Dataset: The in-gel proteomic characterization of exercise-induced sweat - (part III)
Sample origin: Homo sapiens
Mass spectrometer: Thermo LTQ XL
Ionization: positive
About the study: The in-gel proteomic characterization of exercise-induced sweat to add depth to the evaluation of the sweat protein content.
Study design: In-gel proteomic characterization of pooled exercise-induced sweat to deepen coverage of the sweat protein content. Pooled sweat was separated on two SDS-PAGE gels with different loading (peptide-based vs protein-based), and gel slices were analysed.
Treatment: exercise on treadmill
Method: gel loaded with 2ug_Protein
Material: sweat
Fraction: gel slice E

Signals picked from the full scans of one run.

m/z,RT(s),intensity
982.447,1185,4.4e4
846.297,1185,4.2e4
852.313,1185,4.1e4
807.381,1185,2.9e4
1022.470,1185,2.7e4
743.382,1185,1.7e4
404.194,1185,1.4e4
637.292,1185,1.1e4
868.278,1185,1.1e4
578.779,1185,1.0e4
563.293,1185,1.0e4
516.313,1192,1.1e5
804.277,1192,4.4e4
719.243,1192,3.3e4
696.301,1192,3.2e4
904.281,1192,1.5e4
1628.109,1192,1.2e4
694.332,1192,1.1e4
446.118,1192,8.3e3
674.320,1199,2.8e5
998.947,1199,1.9e5
668.302,1199,1.7e5
782.295,1199,1.3e5
857.373,1199,1.2e5
654.313,1199,9.5e4
684.276,1199,7.9e4
660.297,1199,7.2e4
750.302,1199,4.9e4
695.279,1199,4.7e4
728.277,1199,4.7e4
788.314,1199,4.5e4
386.203,1199,4.3e4
613.329,1199,3.9e4
885.384,1199,3.7e4
665.629,1199,3.5e4
690.284,1199,2.8e4
831.411,1199,2.5e4
706.257,1199,2.4e4
478.227,1199,2.3e4
413.213,1199,1.9e4
651.381,1205,2.1e5
829.403,1205,1.7e5
575.317,1205,6.0e4
538.297,1205,4.1e4
1031.507,1205,3.8e4
731.332,1205,1.7e4
711.344,1213,1.9e5
463.745,1213,7.5e4
630.283,1213,7.5e4
565.308,1213,6.9e4
718.371,1213,3.3e4
1031.913,1213,1.7e4
802.368,1213,1.2e4
1001.942,1221,1.3e5
654.966,1221,9.3e4
641.001,1221,5.7e4
958.471,1221,5.4e4
479.740,1221,2.6e4
656.299,1221,2.3e4
411.716,1221,2.2e4
1011.931,1221,1.1e4
361.198,1227,2.4e5
775.390,1227,2.4e5
373.530,1227,2.1e5
578.764,1227,1.8e5
640.850,1227,1.5e5
554.304,1227,1.4e5
926.482,1227,1.4e5
990.481,1227,1.4e5
541.782,1227,1.3e5
614.340,1227,1.2e5
571.283,1227,1.2e5
558.323,1227,1.2e5
1140.558,1227,1.0e5
366.139,1227,1.0e5
525.229,1227,1.0e5
352.197,1227,9.4e4
527.792,1227,9.1e4
571.769,1227,8.6e4
963.488,1227,7.6e4
629.360,1227,6.7e4
642.335,1227,6.5e4
541.286,1227,6.3e4
586.307,1227,6.3e4
671.632,1227,6.1e4
586.749,1227,6.1e4
624.294,1227,5.7e4
356.200,1227,5.3e4
582.274,1227,5.0e4
1121.581,1227,4.6e4
388.199,1227,4.5e4
507.219,1227,4.4e4
757.419,1227,4.4e4
374.198,1227,3.8e4
903.449,1227,3.4e4
839.450,1227,3.4e4
684.364,1227,3.2e4
971.471,1227,3.0e4
475.285,1227,2.9e4
351.202,1227,2.7e4
